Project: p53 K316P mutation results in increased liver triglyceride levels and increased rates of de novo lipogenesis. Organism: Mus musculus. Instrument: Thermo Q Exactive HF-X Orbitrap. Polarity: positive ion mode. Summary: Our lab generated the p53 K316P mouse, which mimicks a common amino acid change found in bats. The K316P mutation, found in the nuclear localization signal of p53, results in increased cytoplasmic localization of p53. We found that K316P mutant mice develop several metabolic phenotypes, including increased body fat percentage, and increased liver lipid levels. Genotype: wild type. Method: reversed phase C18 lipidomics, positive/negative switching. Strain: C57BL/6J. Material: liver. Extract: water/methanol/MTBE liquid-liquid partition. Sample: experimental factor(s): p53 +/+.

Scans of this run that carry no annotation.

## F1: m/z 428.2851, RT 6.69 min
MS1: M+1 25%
[60.9830,1] [85.0291,1] [127.0913,1] [311.2954,1] [322.3318,1] [325.3313,1] [352.1518,1] [372.2237,1] [428.2849,100]

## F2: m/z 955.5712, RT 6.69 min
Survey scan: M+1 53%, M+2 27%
[74.9775,4] [135.8915,4] [212.9605,4] [215.1114,33] [302.2032,8] [327.9676,4] [383.2520,5] [587.2901,5] [782.2263,4] [955.5685,100]

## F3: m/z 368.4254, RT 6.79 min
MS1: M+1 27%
[60.0815,1] [368.4251,100]

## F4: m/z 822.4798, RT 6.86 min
[60.0813,1] [86.0970,7] [89.0602,2] [102.1278,2] [104.1073,1] [124.9998,3] [184.0733,100] [216.8322,3] [219.1740,2] [325.1506,1] [485.5589,1] [586.3193,1] [822.4808,9]

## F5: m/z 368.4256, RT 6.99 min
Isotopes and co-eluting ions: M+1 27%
[60.0815,1] [368.4255,100]

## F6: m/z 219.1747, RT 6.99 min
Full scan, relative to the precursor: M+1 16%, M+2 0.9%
[203.1433,8] [219.1746,100]

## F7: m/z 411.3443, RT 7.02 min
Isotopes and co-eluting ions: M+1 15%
[57.0706,2] [60.9820,3] [60.9853,2] [67.0550,2] [71.0860,2] [79.9172,2] [90.9768,2] [353.3935,2] [411.3451,100]

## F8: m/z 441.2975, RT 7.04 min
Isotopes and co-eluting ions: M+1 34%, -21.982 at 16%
[199.1451,3] [315.1557,8] [368.3752,2] [441.2964,100]

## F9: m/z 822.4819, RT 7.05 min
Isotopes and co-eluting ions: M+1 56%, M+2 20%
[86.0969,7] [152.1890,3] [184.0734,100] [302.2063,4] [779.7820,3] [822.4819,41]

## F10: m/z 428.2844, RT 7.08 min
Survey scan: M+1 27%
[60.9582,1] [214.8734,2] [214.8998,3] [325.3286,1] [372.2209,2] [428.2841,100]

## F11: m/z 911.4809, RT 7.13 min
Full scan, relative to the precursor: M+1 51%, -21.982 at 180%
[89.0606,1] [97.0183,2] [102.0615,1] [124.9377,24] [142.9483,9] [173.9240,1] [176.9923,6] [198.9742,7] [239.2477,1] [373.2122,5] [509.2041,55] [521.6600,1] [527.2144,30] [583.2396,3] [614.4896,2] [718.2723,1] [750.8651,2] [911.4814,100]

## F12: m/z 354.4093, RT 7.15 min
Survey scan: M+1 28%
[57.0705,1] [354.4092,100]

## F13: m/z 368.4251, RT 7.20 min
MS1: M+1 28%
[60.0814,1] [368.4251,100]

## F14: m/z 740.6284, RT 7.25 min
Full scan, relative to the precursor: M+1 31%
[54.0383,2] [60.9807,5] [89.0602,11] [115.1386,2] [133.0859,4] [184.0737,10] [377.0663,2] [379.7853,3] [443.3615,20] [459.3560,23] [473.3751,2] [542.3626,2] [604.8389,3] [630.1754,3] [740.6276,100]

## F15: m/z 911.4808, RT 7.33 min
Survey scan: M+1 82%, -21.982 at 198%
[70.0587,3] [97.0042,3] [102.1279,4] [124.9376,20] [142.9483,7] [176.9932,5] [198.9744,8] [373.2118,5] [432.3901,3] [509.1257,6] [509.2049,74] [527.2147,28] [531.5397,4] [583.2349,4] [614.4797,6] [911.4752,100]

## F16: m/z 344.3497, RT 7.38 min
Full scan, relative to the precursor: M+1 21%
[89.0600,1] [127.8506,1] [130.9412,1] [215.1455,1] [240.2318,1] [241.2355,7] [344.3500,100]

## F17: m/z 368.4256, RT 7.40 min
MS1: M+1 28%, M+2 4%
[60.0813,1] [368.4254,100]

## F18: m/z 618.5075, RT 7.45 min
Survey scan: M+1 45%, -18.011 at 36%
[60.9771,4] [104.1075,2] [193.7657,2] [194.1158,2] [208.1317,2] [214.8250,13] [318.2384,2] [320.2585,2] [334.2367,2] [335.2427,2] [336.2506,29] [566.4944,1] [618.5083,100]

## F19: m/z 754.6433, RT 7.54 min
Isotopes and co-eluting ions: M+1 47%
[60.9837,3] [61.0865,1] [96.8950,1] [158.1444,1] [184.0737,3] [272.6982,1] [394.8607,1] [457.3765,18] [472.3501,1] [473.3713,25] [476.5593,1] [548.9583,1] [703.1274,1] [754.6422,100]

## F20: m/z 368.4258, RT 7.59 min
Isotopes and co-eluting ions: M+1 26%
[60.0814,1] [368.4257,100]

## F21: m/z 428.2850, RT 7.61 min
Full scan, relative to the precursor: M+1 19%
[147.9555,1] [311.2946,1] [325.3298,1] [372.2221,2] [428.2851,100]

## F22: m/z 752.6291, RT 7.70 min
[59.0497,1] [60.0815,1] [86.0972,7] [125.0004,3] [170.1182,2] [184.0737,100] [457.3772,10] [471.3567,19] [471.4323,1] [752.6292,47]

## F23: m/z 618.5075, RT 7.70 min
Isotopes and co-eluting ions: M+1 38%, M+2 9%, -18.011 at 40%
[60.9840,2] [60.9870,1] [121.1038,1] [144.8244,1] [194.1161,4] [208.1319,3] [280.3117,1] [318.2414,3] [320.2573,2] [334.2372,2] [336.2507,21] [494.9203,1] [618.5083,100]

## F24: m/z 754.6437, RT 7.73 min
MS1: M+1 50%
[60.9858,1] [60.9890,1] [86.0970,1] [184.0735,7] [185.0772,2] [186.0775,1] [194.1161,2] [204.1576,1] [210.1116,1] [218.8984,1] [320.2572,1] [403.6685,1] [421.1810,1] [439.9015,1] [457.3773,22] [472.3612,1] [473.3723,25] [583.5186,1] [691.5754,1] [706.5120,1] [754.6445,100]

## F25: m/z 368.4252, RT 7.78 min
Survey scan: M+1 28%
[60.0814,1] [368.4251,100]

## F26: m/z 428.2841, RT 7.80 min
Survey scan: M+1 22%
[60.9850,1] [184.0735,1] [202.8255,1] [324.3251,1] [325.3286,1] [372.2213,1] [428.2842,100]

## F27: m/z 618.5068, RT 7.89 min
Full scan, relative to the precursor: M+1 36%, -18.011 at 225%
[85.9126,1] [109.1013,1] [129.9404,1] [194.1159,3] [273.1788,1] [318.2413,4] [320.2564,2] [334.2354,2] [336.2507,25] [458.9064,1] [566.8698,1] [583.5170,1] [618.5072,100]

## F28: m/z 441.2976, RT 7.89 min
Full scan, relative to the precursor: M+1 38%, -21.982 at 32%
[57.0704,4] [60.9845,5] [64.9770,3] [73.0724,3] [74.9880,3] [88.1125,4] [109.1007,4] [119.0852,3] [125.0955,3] [135.1162,3] [165.8668,3] [171.0057,4] [185.0801,3] [315.1571,10] [435.7399,3] [441.2961,100]

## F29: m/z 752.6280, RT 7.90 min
[59.0498,1] [60.0813,2] [60.9864,1] [86.0969,7] [104.1074,1] [125.0001,3] [184.0733,100] [457.3776,5] [471.3551,9] [752.6268,25]

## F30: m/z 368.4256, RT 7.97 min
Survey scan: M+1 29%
[60.0814,1] [368.4254,100]

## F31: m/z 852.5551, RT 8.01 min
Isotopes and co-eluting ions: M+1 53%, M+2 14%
[60.0813,2] [86.0970,9] [124.9999,4] [184.0735,100]

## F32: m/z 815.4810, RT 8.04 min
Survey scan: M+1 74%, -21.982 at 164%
[60.9843,3] [60.9873,4] [89.0601,4] [124.9375,17] [142.9480,8] [176.9925,8] [184.0735,13] [198.9738,5] [314.2428,3] [369.1655,2] [461.2044,48] [479.2149,48] [535.2378,5] [815.4791,100]

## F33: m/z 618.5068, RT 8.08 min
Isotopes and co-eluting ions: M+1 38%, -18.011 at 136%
[81.0701,1] [95.0859,1] [104.1074,4] [115.1143,1] [194.1153,3] [208.1311,2] [267.2319,1] [284.2597,1] [286.9753,1] [316.2197,1] [318.2404,2] [320.2575,1] [334.2392,4] [336.2509,26] [600.4720,2] [618.5070,100]

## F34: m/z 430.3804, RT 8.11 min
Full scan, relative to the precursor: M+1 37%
[57.0705,2] [60.9859,2] [71.0862,2] [95.0862,1] [109.1014,2] [136.0885,1] [137.0946,1] [149.0962,1] [152.0823,1] [163.1123,1] [164.0832,36] [165.0910,70] [166.0945,5] [177.0911,2] [185.1534,6] [191.1076,2] [205.1213,10] [219.1379,1] [259.8773,1] [311.2941,8] [327.9842,1] [430.3802,100]

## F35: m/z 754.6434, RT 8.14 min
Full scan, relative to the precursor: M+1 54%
[60.9822,2] [60.9855,1] [86.0968,4] [124.9999,2] [184.0733,56] [185.0772,6] [186.0780,2] [191.1156,2] [194.1154,5] [210.1105,2] [230.1125,2] [302.2442,2] [306.9476,1] [339.2812,1] [422.7661,1] [457.3763,18] [473.3713,23] [583.5175,7] [596.2876,2] [754.6424,100]

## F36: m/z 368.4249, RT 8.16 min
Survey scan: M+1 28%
[60.0814,1] [368.4251,100]

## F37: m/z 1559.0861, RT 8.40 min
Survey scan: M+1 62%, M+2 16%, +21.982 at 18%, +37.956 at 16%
[124.9999,4] [146.9820,1] [184.0734,100] [185.0772,6] [198.0891,1] [643.4670,1] [754.5319,2] [755.5381,2] [804.5616,2] [805.5627,2]

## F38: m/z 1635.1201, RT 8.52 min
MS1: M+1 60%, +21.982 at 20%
[125.0001,5] [184.0735,100] [185.0771,6] [198.0893,2] [780.5568,2] [781.5574,1] [854.5689,2] [855.5750,2]

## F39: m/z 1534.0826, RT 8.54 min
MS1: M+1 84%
[125.0000,3] [184.0733,100] [198.0894,2] [754.5379,4] [780.5538,4]

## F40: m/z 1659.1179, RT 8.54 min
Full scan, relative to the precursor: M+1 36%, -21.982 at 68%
[125.0000,5] [146.9818,4] [184.0733,100] [185.0768,5] [198.0891,3] [619.4686,2] [620.4724,2] [621.4797,1] [693.4844,2] [694.4885,3] [695.4918,2] [743.4617,1] [744.4673,1] [802.5358,1] [804.5516,2] [805.5517,1] [818.4816,1] [854.5664,2] [855.5697,1]

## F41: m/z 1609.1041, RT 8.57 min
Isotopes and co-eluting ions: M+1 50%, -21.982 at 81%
[125.0002,5] [146.9820,3] [184.0736,100] [185.0772,5] [198.0892,5] [500.3140,2] [502.3300,5] [503.3345,1] [526.3292,2] [550.3317,1] [619.4711,2] [620.4760,2] [621.4791,1] [644.4745,2] [645.4761,1] [744.4639,1] [802.5331,2] [803.5367,1] [804.5504,3] [805.5532,2]

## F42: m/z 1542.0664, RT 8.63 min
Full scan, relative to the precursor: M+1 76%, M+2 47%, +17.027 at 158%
[125.0001,4] [146.9816,2] [184.0734,100] [215.1094,1] [215.1304,3] [215.1536,2] [619.4677,1] [643.4691,2] [743.4574,1] [780.5555,7]

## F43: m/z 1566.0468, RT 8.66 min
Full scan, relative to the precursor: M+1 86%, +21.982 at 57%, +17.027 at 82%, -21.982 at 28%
[125.0000,5] [146.9818,5] [184.0734,100] [214.9636,3] [214.9885,4] [215.0286,1] [597.4849,2] [598.4855,1] [619.4691,4] [620.4694,4] [621.4759,1] [643.4694,4] [644.4719,1] [743.4592,2] [744.4625,2] [767.4567,2] [802.5335,2] [803.5327,2] [804.5525,7]

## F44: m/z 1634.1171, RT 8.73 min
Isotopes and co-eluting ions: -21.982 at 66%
[125.0002,5] [146.9820,1] [184.0736,100] [198.0890,2] [669.4891,1] [670.4914,1] [804.5554,3] [830.5719,3]

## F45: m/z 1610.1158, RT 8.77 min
[125.0001,5] [184.0734,100] [198.0891,2] [780.5547,3] [830.5703,3]

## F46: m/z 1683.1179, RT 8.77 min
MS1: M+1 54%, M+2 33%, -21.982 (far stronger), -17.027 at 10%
[131.0859,1] [146.9818,37] [184.0732,6] [198.0889,6] [302.1613,3] [465.2382,3] [502.3286,1] [513.2383,3] [550.3338,1] [647.5042,9] [648.5062,6] [669.4855,100] [670.4889,66] [671.4959,2] [712.7829,1] [793.4777,48] [794.4803,37] [852.5510,32] [853.5542,27] [854.5556,1]

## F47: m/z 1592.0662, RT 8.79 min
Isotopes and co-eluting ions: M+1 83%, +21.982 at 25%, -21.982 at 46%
[125.0000,5] [146.9816,2] [184.0733,100] [669.4860,3] [670.4893,4] [671.4924,2] [793.4797,2] [794.4739,2] [795.4860,1] [830.5688,6] [852.5511,1] [853.5544,1]

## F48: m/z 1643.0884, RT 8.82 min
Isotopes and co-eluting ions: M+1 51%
[125.0001,7] [146.9816,2] [184.0734,100] [185.0768,5] [283.0187,1] [619.4693,1] [669.4828,2] [670.4831,2] [793.4755,1] [830.5724,3] [831.5708,3]

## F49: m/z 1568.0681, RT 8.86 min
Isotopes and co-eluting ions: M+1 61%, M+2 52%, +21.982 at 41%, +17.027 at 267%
[125.0002,4] [146.9819,2] [167.9793,2] [184.0734,100] [185.0765,3] [373.2114,1] [478.2315,1] [487.2251,2] [526.3314,1] [552.2456,2] [619.4694,2] [620.4741,1] [805.5551,1] [806.4669,22] [807.4760,1] [830.5670,3]

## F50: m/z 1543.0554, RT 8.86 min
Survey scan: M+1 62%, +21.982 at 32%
[125.0000,5] [184.0734,100] [185.0769,6] [780.5582,3] [781.5587,3]

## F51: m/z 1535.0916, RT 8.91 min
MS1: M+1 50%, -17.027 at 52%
[125.0000,4] [146.9816,1] [184.0734,100] [185.0767,6] [198.0890,2] [619.4683,2] [621.4832,1] [754.5381,1] [755.5461,1] [780.5533,2] [781.5573,1]

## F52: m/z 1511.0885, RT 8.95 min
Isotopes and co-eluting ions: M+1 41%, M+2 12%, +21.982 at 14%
[125.0000,4] [184.0734,100] [185.0768,6] [198.0892,1] [730.5377,3] [731.5414,2] [780.5533,2] [781.5608,2]

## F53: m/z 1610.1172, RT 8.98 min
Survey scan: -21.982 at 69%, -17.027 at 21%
[124.9999,4] [184.0732,100] [198.0888,2] [619.4682,1] [780.5530,1] [804.5565,2] [806.5718,2] [830.5688,2]

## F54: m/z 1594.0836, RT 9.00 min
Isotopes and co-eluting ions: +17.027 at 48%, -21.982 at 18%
[125.0000,5] [184.0733,100] [806.5698,7]

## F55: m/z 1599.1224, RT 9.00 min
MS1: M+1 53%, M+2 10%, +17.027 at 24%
[125.0000,5] [184.0733,100] [185.0769,6] [198.0890,2] [648.5068,1] [792.5536,2] [793.5571,2] [806.5686,2] [807.5742,2]

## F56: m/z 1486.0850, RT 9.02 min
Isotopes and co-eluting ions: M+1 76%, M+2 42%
[124.9999,3] [184.0733,100] [198.0886,2] [730.5371,4] [756.5512,5]

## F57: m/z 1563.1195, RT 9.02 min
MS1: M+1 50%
[125.0000,5] [184.0733,100] [185.0770,6] [198.0889,1] [756.5540,2] [757.5585,2] [806.5659,2] [807.5712,2]

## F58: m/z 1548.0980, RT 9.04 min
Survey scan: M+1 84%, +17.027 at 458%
[125.0001,4] [184.0734,100] [198.0892,2] [756.5521,3] [792.5554,4]

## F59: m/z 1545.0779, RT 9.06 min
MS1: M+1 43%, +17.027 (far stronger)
[125.0001,5] [184.0736,100] [185.0772,6] [756.5593,3] [757.5554,3] [806.5717,1] [807.5753,1]

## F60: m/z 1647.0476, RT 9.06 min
[117.0701,3] [119.0858,4] [121.1020,2] [123.1175,2] [131.0854,3] [133.1016,4] [135.1173,2] [143.0855,2] [145.1014,3] [147.1169,2] [159.1172,2] [161.1326,2] [184.0735,6] [263.2368,2] [302.1616,3] [337.2732,4] [354.2802,2] [361.2746,4] [385.2751,2] [621.4862,2] [645.4880,2] [647.5042,100]

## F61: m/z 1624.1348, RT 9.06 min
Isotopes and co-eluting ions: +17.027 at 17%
[125.0001,5] [184.0736,100] [198.0892,3] [502.3307,1] [526.3300,3] [597.4855,1] [598.4916,1] [806.5701,3] [818.5715,4]

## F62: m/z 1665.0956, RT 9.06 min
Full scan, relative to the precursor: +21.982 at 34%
[125.0000,5] [184.0736,100] [185.0765,1] [214.8776,3] [806.5718,5]

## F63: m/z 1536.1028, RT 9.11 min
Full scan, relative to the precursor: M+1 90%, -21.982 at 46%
[125.0002,4] [184.0736,100] [198.0891,1] [756.5539,4] [780.5549,3]
